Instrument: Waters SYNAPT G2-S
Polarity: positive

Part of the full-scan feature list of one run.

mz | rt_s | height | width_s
650.3894 | 279 | 1.1e3 | 36
406.2148 | 284 | 8.0e4 | 15
395.2238 | 284 | 1.9e4 | 15
657.3609 | 284 | 2.2e3 | 20
177.1118 | 284 | 2.0e3 | 20
525.2842 | 284 | 1.5e3 | 15
133.0854 | 284 | 1.4e3 | 20
613.3361 | 288 | 3.3e3 | 15
569.3088 | 288 | 2.8e3 | 25
339.1691 | 291 | 1.4e3 | 33
229.1404 | 312 | 3.7e4 | 15
158.9612 | 312 | 1.6e3 | 266
193.1310 | 312 | 9.6e2 | 61
203.0637 | 316 | 2.2e3 | 12
361.1814 | 316 | 1.7e3 | 36
428.2279 | 324 | 7.9e4 | 12
417.2366 | 324 | 2.1e4 | 12
406.2458 | 324 | 5.1e3 | 12
133.0863 | 324 | 2.5e3 | 15
613.3360 | 324 | 2.4e3 | 16
210.1155 | 324 | 1.7e3 | 16
177.1120 | 324 | 1.6e3 | 16
569.3110 | 324 | 1.5e3 | 15
140.9946 | 324 | 9.2e2 | 40
290.8571 | 327 | 8.9e2 | 144
699.3709 | 332 | 1.1e3 | 36
755.3646 | 336 | 6.1e3 | 16
755.1141 | 336 | 3.5e3 | 20
435.2170 | 340 | 1.1e3 | 12
233.0775 | 344 | 6.6e3 | 16
331.2068 | 347 | 1.8e3 | 20
720.1912 | 347 | 1.6e3 | 17
569.3095 | 352 | 1.4e3 | 25
210.1136 | 352 | 1.4e3 | 28
405.2068 | 356 | 3.1e3 | 17
714.8592 | 356 | 2.1e3 | 24
715.2012 | 356 | 1.1e3 | 25
215.1247 | 356 | 1.0e3 | 28
657.3607 | 360 | 4.4e3 | 22
273.1665 | 360 | 1.6e3 | 37
